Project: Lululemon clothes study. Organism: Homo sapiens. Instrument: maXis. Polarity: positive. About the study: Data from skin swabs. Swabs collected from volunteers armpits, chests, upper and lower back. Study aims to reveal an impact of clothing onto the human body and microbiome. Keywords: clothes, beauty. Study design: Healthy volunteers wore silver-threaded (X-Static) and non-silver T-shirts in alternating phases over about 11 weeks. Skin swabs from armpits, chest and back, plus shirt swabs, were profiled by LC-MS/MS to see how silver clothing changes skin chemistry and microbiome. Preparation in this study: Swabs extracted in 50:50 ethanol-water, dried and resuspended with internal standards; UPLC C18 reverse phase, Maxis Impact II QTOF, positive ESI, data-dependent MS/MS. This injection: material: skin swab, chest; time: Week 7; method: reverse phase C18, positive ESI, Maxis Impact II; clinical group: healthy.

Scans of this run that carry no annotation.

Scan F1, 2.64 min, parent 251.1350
(100.074, 33)
(101.059, 24)
(102.082, 28)
(123.040, 16)
(123.120, 21)
(168.012, 13)
(175.101, 21)
(191.104, 68)
(196.142, 22)
(206.091, 18)
(213.111, 19)
(214.115, 24)
(216.119, 36)
(226.014, 21)
(232.124, 49)
(233.128, 26)
(234.940, 23)
(235.095, 17)
(235.195, 27)
(236.096, 20)
(249.067, 14)
(251.131, 100)

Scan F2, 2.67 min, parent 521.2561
(86.095, 7)
(117.105, 7)
(231.026, 7)
(251.038, 6)
(251.129, 6)
(267.124, 9)
(276.127, 6)
(283.162, 10)
(298.974, 7)
(328.162, 7)
(344.131, 7)
(351.070, 7)
(379.117, 9)
(390.158, 7)
(418.175, 8)
(469.757, 7)
(474.473, 8)
(478.425, 10)
(479.096, 7)
(493.398, 6)
(519.588, 10)
(521.257, 100)

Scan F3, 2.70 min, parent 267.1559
(125.034, 8)
(137.063, 12)
(164.123, 9)
(169.079, 9)
(179.980, 9)
(185.173, 11)
(187.064, 9)
(189.129, 21)
(190.070, 10)
(206.119, 8)
(207.092, 15)
(221.123, 10)
(231.037, 8)
(231.095, 13)
(231.156, 12)
(246.030, 8)
(248.052, 9)
(249.112, 10)
(250.038, 10)
(250.069, 9)
(251.129, 15)
(267.156, 100)

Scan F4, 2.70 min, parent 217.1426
(97.104, 79)
(111.042, 68)
(120.086, 66)
(136.074, 47)
(149.017, 49)
(155.075, 98)
(169.945, 38)
(173.080, 100)
(174.079, 40)
(175.035, 66)
(185.230, 13)
(189.115, 68)
(197.986, 38)
(198.014, 51)
(199.061, 74)

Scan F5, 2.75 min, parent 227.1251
(115.075, 11)
(124.080, 7)
(127.077, 7)
(161.056, 8)
(169.128, 6)
(181.011, 7)
(193.124, 9)
(202.856, 7)
(207.078, 10)
(209.155, 6)
(209.184, 11)
(210.150, 7)
(211.104, 6)
(211.130, 8)
(227.125, 100)

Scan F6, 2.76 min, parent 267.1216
(107.053, 51)
(112.087, 71)
(120.082, 47)
(147.084, 71)
(159.000, 40)
(160.082, 40)
(171.118, 38)
(172.060, 69)
(173.049, 56)
(176.146, 51)
(192.069, 69)
(203.067, 89)
(219.094, 58)
(231.105, 49)
(239.151, 47)
(247.955, 51)
(249.111, 100)
(250.113, 69)
(251.088, 38)

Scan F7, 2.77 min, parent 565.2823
(87.054, 5)
(183.047, 4)
(184.113, 5)
(209.965, 4)
(274.098, 4)
(353.163, 3)
(365.049, 4)
(366.089, 4)
(410.852, 5)
(459.019, 4)
(480.744, 4)
(483.061, 4)
(492.898, 5)
(516.157, 4)
(542.750, 4)
(557.628, 4)
(559.760, 4)
(560.571, 4)
(562.988, 4)
(563.145, 10)
(563.215, 4)
(565.283, 100)

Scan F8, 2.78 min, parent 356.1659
(158.985, 11)
(165.000, 9)
(179.988, 8)
(209.025, 8)
(211.106, 9)
(218.923, 11)
(220.127, 9)
(227.125, 13)
(235.069, 14)
(237.113, 9)
(239.141, 9)
(246.146, 11)
(267.179, 13)
(285.134, 13)
(288.922, 10)
(308.109, 13)
(323.148, 13)
(329.136, 11)
(332.153, 12)
(340.362, 10)
(341.174, 8)
(356.167, 100)

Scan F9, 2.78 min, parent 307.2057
(81.072, 25)
(91.057, 23)
(101.022, 22)
(102.092, 25)
(115.075, 21)
(123.115, 53)
(128.108, 19)
(145.051, 47)
(157.068, 27)
(173.083, 74)
(178.924, 21)
(193.137, 84)
(202.087, 31)
(202.111, 81)
(203.104, 21)
(206.147, 32)
(207.041, 29)
(230.140, 56)
(238.166, 38)
(290.136, 25)
(296.932, 21)
(307.202, 100)

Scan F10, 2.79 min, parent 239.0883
(103.052, 13)
(105.069, 13)
(107.044, 10)
(120.080, 100)
(121.079, 10)
(121.097, 8)
(125.098, 10)
(149.058, 8)
(149.092, 8)
(166.063, 12)
(166.089, 25)
(167.104, 10)
(174.129, 11)
(181.080, 8)
(192.102, 80)
(193.112, 11)
(194.079, 12)
(204.999, 8)
(220.092, 11)
(220.112, 13)
(231.080, 16)
(239.089, 83)

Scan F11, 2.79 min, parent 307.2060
(82.075, 24)
(102.093, 48)
(103.090, 29)
(123.113, 43)
(139.047, 26)
(143.032, 23)
(145.047, 34)
(173.079, 27)
(177.056, 30)
(193.138, 100)
(202.105, 24)
(203.142, 31)
(207.866, 23)
(231.144, 23)
(237.042, 35)
(242.070, 23)
(256.150, 48)
(285.046, 26)
(289.054, 29)
(291.130, 42)
(302.175, 37)
(307.207, 49)

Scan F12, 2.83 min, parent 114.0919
(97.065, 22)
(114.091, 100)

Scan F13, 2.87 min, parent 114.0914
(113.971, 19)
(114.090, 100)

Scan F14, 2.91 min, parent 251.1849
(99.082, 29)
(111.012, 23)
(115.051, 23)
(115.073, 17)
(117.090, 100)
(118.094, 42)
(121.035, 19)
(131.004, 17)
(135.102, 17)
(147.081, 17)
(157.110, 23)
(162.109, 20)
(175.133, 29)
(198.929, 21)
(201.880, 19)
(214.012, 17)
(215.010, 18)
(232.930, 17)
(234.922, 18)
(234.946, 20)
(235.102, 20)
(251.186, 77)

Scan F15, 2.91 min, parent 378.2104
(113.059, 54)
(115.060, 15)
(132.055, 17)
(132.096, 17)
(133.066, 17)
(181.082, 16)
(213.154, 15)
(227.176, 16)
(235.111, 16)
(236.028, 16)
(246.136, 15)
(249.088, 12)
(267.162, 13)
(281.109, 15)
(297.041, 16)
(320.051, 19)
(327.036, 15)
(330.202, 18)
(338.897, 13)
(359.149, 13)
(361.027, 17)
(378.211, 100)

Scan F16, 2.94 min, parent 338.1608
(110.095, 21)
(140.144, 19)
(143.125, 23)
(169.017, 15)
(171.022, 15)
(177.114, 15)
(183.028, 15)
(189.132, 14)
(219.100, 14)
(235.054, 21)
(237.122, 17)
(249.091, 15)
(276.209, 14)
(277.136, 16)
(280.228, 19)
(302.143, 19)
(305.086, 19)
(319.165, 17)
(320.027, 17)
(320.144, 15)
(321.053, 15)
(338.163, 100)

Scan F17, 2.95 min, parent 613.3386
(165.107, 3)
(183.163, 3)
(185.068, 3)
(208.111, 3)
(243.087, 2)
(315.993, 3)
(318.131, 3)
(325.160, 2)
(344.160, 2)
(373.426, 3)
(429.214, 3)
(429.242, 2)
(502.798, 3)
(518.707, 2)
(554.228, 2)
(583.971, 3)
(584.298, 3)
(590.311, 3)
(610.336, 4)
(610.567, 2)
(611.406, 3)
(613.340, 100)

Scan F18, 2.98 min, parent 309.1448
(99.082, 7)
(109.100, 4)
(110.104, 7)
(121.036, 5)
(139.048, 11)
(140.054, 4)
(149.073, 4)
(170.080, 4)
(171.103, 4)
(172.065, 4)
(174.973, 4)
(197.091, 4)
(205.080, 4)
(228.099, 6)
(229.075, 4)
(239.952, 5)
(258.107, 5)
(272.045, 5)
(277.064, 5)
(291.128, 7)
(307.149, 4)
(309.144, 100)

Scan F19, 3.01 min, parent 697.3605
(158.996, 5)
(166.089, 5)
(183.115, 6)
(199.062, 5)
(237.074, 5)
(283.023, 6)
(285.134, 5)
(317.187, 5)
(317.287, 6)
(355.183, 5)
(377.169, 5)
(427.150, 5)
(460.669, 8)
(498.695, 5)
(563.183, 6)
(568.721, 6)
(580.641, 5)
(603.082, 5)
(635.340, 5)
(653.422, 6)
(670.855, 6)
(697.360, 100)

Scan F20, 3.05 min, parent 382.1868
(89.059, 12)
(117.068, 12)
(123.078, 18)
(123.120, 16)
(173.064, 14)
(185.074, 13)
(201.119, 14)
(203.117, 12)
(207.170, 12)
(215.139, 12)
(216.986, 16)
(232.998, 13)
(233.053, 14)
(293.109, 13)
(310.088, 12)
(318.679, 13)
(319.091, 17)
(335.928, 14)
(344.771, 13)
(363.018, 15)
(380.179, 19)
(382.190, 100)

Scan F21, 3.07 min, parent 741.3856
(283.153, 5)
(316.103, 5)
(324.130, 6)
(343.046, 5)
(353.387, 5)
(383.168, 6)
(402.088, 5)
(408.937, 5)
(412.707, 6)
(430.142, 5)
(452.688, 7)
(500.198, 5)
(572.750, 7)
(606.705, 6)
(609.701, 7)
(612.330, 5)
(620.691, 5)
(637.202, 7)
(647.641, 7)
(738.848, 5)
(739.362, 5)
(741.388, 100)

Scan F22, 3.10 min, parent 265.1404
(129.056, 4)
(132.064, 14)
(139.080, 8)
(167.107, 13)
(173.127, 7)
(176.998, 5)
(189.129, 7)
(190.067, 8)
(197.119, 8)
(201.112, 10)
(204.072, 10)
(217.077, 13)
(224.098, 8)
(228.129, 11)
(235.099, 6)
(245.075, 11)
(246.070, 6)
(248.115, 9)
(249.126, 8)
(249.151, 7)
(265.141, 100)

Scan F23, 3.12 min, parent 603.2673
(129.106, 8)
(209.044, 8)
(209.149, 6)
(226.886, 9)
(227.058, 36)
(245.069, 22)
(262.013, 7)
(263.080, 27)
(264.081, 12)
(267.137, 8)
(289.116, 6)
(346.166, 7)
(395.978, 7)
(396.201, 7)
(415.163, 100)
(416.170, 15)
(433.180, 23)
(433.246, 8)
(501.767, 7)
(507.785, 8)
(512.206, 7)
(603.272, 8)

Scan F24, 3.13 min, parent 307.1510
(109.109, 8)
(125.021, 8)
(127.073, 11)
(154.998, 7)
(171.118, 7)
(174.090, 12)
(177.088, 12)
(207.089, 8)
(209.043, 9)
(215.043, 7)
(245.044, 11)
(245.071, 18)
(254.314, 7)
(258.040, 10)
(263.092, 14)
(264.119, 8)
(271.169, 7)
(278.096, 8)
(288.195, 7)
(289.068, 9)
(305.124, 7)
(307.152, 100)

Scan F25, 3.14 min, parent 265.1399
(113.099, 20)
(130.060, 20)
(132.938, 14)
(140.106, 19)
(147.103, 11)
(163.072, 21)
(173.101, 19)
(203.114, 21)
(209.131, 28)
(211.950, 17)
(223.089, 15)
(228.090, 14)
(231.128, 19)
(237.101, 14)
(246.080, 13)
(250.877, 8)
(257.149, 9)
(265.141, 100)

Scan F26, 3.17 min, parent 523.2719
(129.101, 16)
(133.089, 19)
(243.106, 19)
(251.123, 18)
(279.123, 16)
(307.150, 22)
(309.138, 16)
(406.231, 17)
(432.280, 20)
(490.972, 20)
(498.738, 16)
(512.233, 16)
(512.309, 21)
(512.796, 17)
(513.786, 20)
(520.270, 32)
(520.773, 39)
(521.275, 22)
(521.537, 17)
(521.578, 18)
(521.660, 19)
(523.275, 100)

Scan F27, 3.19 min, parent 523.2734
(89.061, 21)
(91.055, 19)
(185.087, 21)
(213.090, 19)
(215.101, 19)
(227.173, 18)
(239.095, 19)
(256.931, 21)
(261.136, 21)
(305.155, 37)
(330.138, 23)
(337.109, 22)
(373.126, 19)
(375.198, 19)
(469.346, 20)
(513.775, 19)
(520.264, 34)
(520.714, 26)
(520.767, 48)
(521.195, 26)
(521.764, 24)
(523.269, 100)

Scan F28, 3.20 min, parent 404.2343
(87.041, 68)
(89.059, 66)
(99.045, 75)
(107.071, 100)
(117.094, 59)
(123.046, 82)
(133.064, 100)
(133.098, 70)
(137.058, 70)
(161.094, 93)
(175.095, 73)
(181.040, 61)
(254.047, 59)
(272.137, 66)
(303.151, 61)
(307.173, 61)
(325.109, 68)
(327.228, 73)
(332.218, 64)
(361.243, 64)
(364.137, 61)
(375.009, 73)

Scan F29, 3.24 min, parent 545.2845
(87.039, 34)
(89.060, 24)
(133.087, 23)
(143.109, 19)
(177.111, 39)
(186.123, 23)
(199.092, 26)
(207.129, 25)
(221.136, 19)
(261.133, 38)
(269.044, 21)
(331.177, 21)
(349.151, 21)
(375.322, 23)
(453.519, 21)
(470.274, 20)
(480.277, 26)
(513.554, 22)
(515.207, 21)
(520.268, 25)
(534.321, 26)
(545.285, 100)

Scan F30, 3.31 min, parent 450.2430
(207.055, 26)
(207.107, 27)
(209.037, 24)
(227.174, 30)
(233.078, 49)
(239.085, 33)
(274.095, 34)
(291.341, 25)
(314.222, 27)
(352.153, 44)
(375.041, 25)
(384.791, 30)
(396.100, 31)
(432.181, 25)
(434.200, 29)
(435.155, 29)
(439.755, 35)
(447.247, 29)
(447.340, 27)
(448.227, 52)
(448.723, 38)
(450.240, 100)

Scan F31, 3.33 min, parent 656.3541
(110.070, 36)
(159.112, 25)
(181.054, 39)
(187.104, 21)
(225.105, 22)
(253.095, 30)
(317.375, 22)
(353.186, 22)
(365.150, 25)
(370.228, 30)
(465.305, 21)
(532.611, 22)
(557.276, 23)
(565.790, 22)
(582.803, 22)
(587.799, 24)
(612.659, 26)
(612.998, 77)
(613.879, 21)
(615.331, 22)
(652.862, 25)
(656.360, 100)

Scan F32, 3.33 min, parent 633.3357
(89.061, 15)
(134.088, 16)
(177.117, 25)
(253.138, 15)
(268.072, 19)
(283.130, 14)
(327.268, 14)
(349.189, 23)
(364.020, 15)
(365.130, 15)
(384.253, 15)
(519.307, 15)
(528.574, 19)
(565.278, 15)
(568.336, 17)
(595.973, 15)
(600.727, 20)
(623.857, 26)
(630.328, 23)
(630.844, 31)
(631.325, 15)
(633.339, 100)

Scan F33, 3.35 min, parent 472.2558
(89.042, 16)
(121.025, 19)
(125.065, 18)
(133.087, 14)
(177.108, 22)
(188.101, 16)
(223.098, 16)
(232.129, 20)
(238.087, 43)
(276.160, 14)
(283.172, 16)
(307.949, 15)
(310.021, 15)
(319.095, 19)
(373.192, 21)
(418.187, 20)
(425.714, 14)
(431.110, 15)
(462.260, 15)
(470.241, 18)
(470.271, 16)
(472.259, 100)

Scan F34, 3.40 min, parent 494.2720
(133.091, 33)
(161.119, 17)
(177.080, 20)
(193.116, 15)
(197.122, 17)
(234.099, 17)
(254.117, 21)
(257.021, 21)
(261.181, 21)
(303.186, 17)
(304.161, 16)
(311.105, 18)
(320.088, 16)
(331.170, 20)
(332.022, 16)
(359.867, 20)
(431.176, 20)
(435.213, 18)
(489.940, 20)
(491.758, 26)
(492.273, 16)
(494.272, 100)

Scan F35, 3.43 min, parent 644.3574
(89.060, 8)
(89.956, 7)
(168.027, 8)
(261.127, 8)
(263.139, 8)
(333.063, 100)
(334.062, 7)
(334.203, 10)
(335.057, 7)
(335.179, 10)
(337.098, 8)
(349.185, 15)
(362.183, 7)
(437.233, 9)
(463.270, 7)
(478.420, 8)
(481.253, 7)
(529.806, 9)
(569.307, 7)
(631.590, 7)
(641.859, 17)
(642.322, 7)

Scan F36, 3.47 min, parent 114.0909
(113.059, 27)
(114.054, 21)
(114.091, 100)
(114.126, 18)

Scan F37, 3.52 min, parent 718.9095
(89.057, 70)
(116.113, 60)
(133.086, 72)
(137.061, 66)
(181.051, 68)
(186.121, 60)
(215.145, 62)
(253.103, 62)
(354.017, 70)
(392.254, 66)
(477.380, 64)
(479.249, 72)
(513.753, 62)
(525.237, 72)
(569.311, 80)
(623.971, 64)
(672.104, 64)
(677.012, 72)
(681.117, 70)
(681.533, 68)
(706.277, 100)
(710.888, 78)

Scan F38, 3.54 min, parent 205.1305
(93.071, 23)
(114.090, 26)
(139.115, 21)
(158.098, 18)
(187.141, 16)
(194.064, 22)
(205.131, 100)

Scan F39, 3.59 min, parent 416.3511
(97.031, 6)
(111.081, 6)
(155.068, 4)
(167.076, 4)
(185.090, 4)
(187.087, 4)
(209.080, 4)
(210.118, 5)
(216.104, 4)
(247.000, 4)
(249.145, 4)
(255.093, 4)
(268.163, 4)
(271.129, 5)
(296.202, 4)
(324.851, 4)
(349.196, 4)
(384.327, 4)
(391.757, 4)
(397.223, 4)
(399.158, 5)
(416.352, 100)

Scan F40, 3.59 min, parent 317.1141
(97.028, 24)
(107.050, 51)
(128.074, 22)
(132.085, 21)
(133.055, 20)
(147.084, 24)
(158.085, 24)
(177.006, 49)
(188.058, 28)
(196.002, 21)
(197.125, 25)
(207.014, 24)
(219.015, 26)
(232.970, 24)
(249.089, 21)
(260.094, 32)
(267.092, 22)
(268.131, 21)
(281.183, 26)
(283.143, 21)
(283.167, 26)
(317.118, 100)

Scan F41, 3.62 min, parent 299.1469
(78.980, 9)
(155.080, 11)
(167.104, 12)
(197.066, 11)
(203.105, 12)
(227.895, 2)
(235.173, 9)
(239.089, 16)
(249.085, 10)
(269.188, 6)
(281.066, 7)
(281.159, 9)
(283.170, 9)
(293.200, 14)
(297.200, 7)
(299.144, 100)

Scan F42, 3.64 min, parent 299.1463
(140.099, 22)
(165.128, 22)
(188.076, 11)
(188.106, 10)
(195.080, 15)
(205.051, 15)
(222.070, 23)
(250.063, 14)
(255.086, 14)
(258.098, 11)
(279.143, 7)
(283.160, 13)
(292.137, 14)
(299.146, 100)

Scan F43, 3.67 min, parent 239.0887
(98.070, 29)
(183.106, 33)
(218.084, 27)
(225.125, 16)
(239.089, 100)

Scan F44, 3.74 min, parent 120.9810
(84.960, 100)
(97.022, 24)
(102.971, 45)
(112.032, 29)
(120.979, 21)

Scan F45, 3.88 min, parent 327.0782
(111.083, 20)
(145.047, 15)
(168.109, 17)
(175.106, 15)
(201.079, 23)
(219.088, 18)
(225.050, 16)
(226.085, 21)
(237.064, 18)
(237.102, 62)
(245.062, 17)
(255.111, 15)
(255.210, 14)
(256.114, 19)
(261.027, 15)
(291.053, 17)
(293.070, 22)
(301.102, 19)
(309.065, 31)
(317.066, 18)
(319.970, 18)
(327.077, 100)

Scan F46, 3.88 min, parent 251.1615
(113.088, 17)
(127.113, 17)
(159.060, 13)
(169.100, 10)
(177.128, 14)
(177.985, 10)
(188.013, 6)
(191.944, 11)
(212.109, 9)
(214.777, 7)
(215.060, 14)
(216.939, 16)
(222.007, 8)
(228.957, 15)
(234.160, 10)
(234.955, 22)
(235.063, 15)
(249.025, 12)
(249.085, 8)
(251.159, 100)

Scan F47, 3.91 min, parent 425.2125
(137.061, 23)
(181.088, 34)
(209.022, 38)
(209.074, 23)
(210.080, 23)
(217.095, 23)
(240.088, 25)
(241.113, 26)
(252.909, 32)
(263.054, 27)
(265.083, 31)
(269.132, 23)
(271.926, 28)
(312.117, 29)
(313.065, 23)
(332.091, 24)
(347.230, 27)
(371.128, 29)
(373.003, 33)
(382.225, 24)
(423.238, 40)
(425.216, 100)

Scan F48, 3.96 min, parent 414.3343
(154.129, 9)
(167.109, 9)
(192.115, 6)
(200.158, 7)
(202.104, 9)
(213.111, 6)
(228.105, 10)
(241.129, 9)
(251.192, 6)
(271.113, 6)
(272.886, 9)
(288.885, 7)
(329.104, 8)
(368.895, 8)
(370.883, 9)
(372.261, 9)
(379.213, 7)
(380.304, 8)
(395.244, 10)
(399.244, 8)
(404.920, 8)
(414.335, 100)

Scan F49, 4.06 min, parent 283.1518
(123.040, 25)
(131.002, 23)
(210.075, 32)
(232.171, 21)
(241.110, 16)
(247.184, 16)
(247.780, 21)
(263.100, 23)
(265.133, 19)
(267.072, 12)
(267.974, 13)
(269.077, 11)
(280.849, 9)
(283.153, 100)

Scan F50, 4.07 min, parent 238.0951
(149.012, 48)
(157.083, 28)
(163.072, 51)
(170.015, 60)
(173.203, 57)
(177.932, 42)
(193.113, 28)
(215.022, 49)
(221.186, 26)
(230.085, 34)
(231.117, 45)
(234.953, 60)
(238.094, 100)

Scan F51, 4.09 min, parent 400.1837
(135.077, 64)
(137.091, 60)
(149.037, 72)
(153.127, 62)
(170.975, 60)
(179.052, 74)
(190.095, 72)
(192.038, 66)
(200.041, 64)
(209.086, 64)
(220.119, 72)
(247.138, 66)
(249.118, 60)
(274.082, 74)
(279.042, 100)
(281.040, 64)
(292.822, 84)
(310.151, 66)
(319.154, 92)
(320.156, 74)
(340.193, 60)
(361.983, 62)

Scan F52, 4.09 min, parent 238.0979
(119.085, 71)
(142.067, 91)
(149.015, 41)
(162.043, 76)
(163.081, 62)
(179.068, 59)
(191.032, 47)
(191.994, 62)
(200.077, 76)
(200.949, 82)
(201.101, 79)
(227.099, 100)
(229.117, 91)

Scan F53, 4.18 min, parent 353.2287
(119.048, 8)
(127.111, 9)
(161.962, 10)
(177.159, 6)
(201.010, 8)
(204.142, 5)
(211.092, 8)
(219.088, 8)
(221.091, 10)
(225.062, 8)
(235.130, 7)
(239.101, 8)
(239.794, 7)
(261.098, 6)
(265.103, 7)
(281.109, 10)
(293.207, 5)
(333.046, 6)
(336.208, 7)
(351.148, 8)
(351.218, 7)
(353.229, 100)

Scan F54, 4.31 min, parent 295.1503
(101.061, 10)
(103.052, 9)
(109.100, 11)
(159.083, 8)
(165.084, 10)
(183.101, 12)
(202.901, 12)
(208.146, 11)
(209.147, 7)
(211.139, 10)
(215.104, 10)
(221.027, 7)
(226.955, 9)
(238.105, 9)
(261.089, 11)
(261.208, 7)
(267.105, 10)
(277.091, 7)
(277.204, 19)
(280.940, 8)
(293.201, 10)
(295.152, 100)

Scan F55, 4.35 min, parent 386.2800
(94.067, 13)
(99.039, 14)
(163.074, 17)
(167.107, 12)
(182.091, 25)
(206.145, 15)
(216.087, 13)
(237.144, 13)
(243.200, 15)
(244.172, 13)
(249.078, 20)
(255.157, 14)
(271.126, 19)
(277.164, 15)
(282.243, 14)
(304.148, 15)
(323.185, 16)
(323.253, 13)
(341.248, 14)
(343.282, 17)
(362.653, 16)
(386.281, 100)

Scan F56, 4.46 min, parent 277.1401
(152.111, 3)
(173.054, 9)
(174.993, 10)
(184.086, 10)
(201.044, 18)
(201.095, 9)
(209.092, 8)
(218.108, 15)
(221.109, 9)
(227.054, 11)
(259.062, 4)
(259.899, 10)
(261.143, 9)
(274.857, 6)
(277.142, 100)

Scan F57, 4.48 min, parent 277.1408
(177.046, 3)
(179.023, 5)
(183.031, 6)
(196.920, 6)
(201.047, 19)
(203.060, 5)
(218.149, 6)
(219.056, 12)
(222.105, 4)
(235.136, 4)
(258.114, 2)
(258.203, 7)
(269.731, 3)
(269.920, 7)
(270.019, 2)
(277.139, 100)

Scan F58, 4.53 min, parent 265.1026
(133.065, 19)
(194.905, 5)
(203.921, 19)
(212.916, 9)
(217.077, 9)
(227.039, 16)
(237.245, 9)
(241.918, 8)
(242.247, 7)
(248.244, 15)
(249.148, 12)
(257.130, 17)
(263.129, 10)
(265.101, 100)

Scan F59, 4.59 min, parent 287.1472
(113.061, 100)
(114.060, 14)
(172.102, 9)
(186.230, 7)
(189.045, 13)
(197.228, 5)
(220.950, 15)
(228.235, 14)
(228.894, 8)
(233.053, 9)
(235.207, 9)
(240.234, 13)
(241.238, 22)
(251.199, 12)
(269.078, 8)
(269.172, 19)
(270.995, 12)
(278.126, 22)
(281.053, 9)
(281.083, 13)
(285.291, 20)

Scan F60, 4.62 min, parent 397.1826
(125.097, 2)
(193.105, 2)
(211.133, 2)
(212.002, 2)
(240.184, 2)
(257.113, 2)
(262.219, 2)
(263.081, 2)
(270.196, 2)
(270.870, 2)
(311.146, 4)
(314.169, 2)
(319.285, 2)
(324.223, 3)
(327.152, 2)
(362.248, 2)
(365.278, 2)
(377.103, 3)
(379.051, 2)
(382.295, 2)
(395.234, 2)
(397.184, 100)
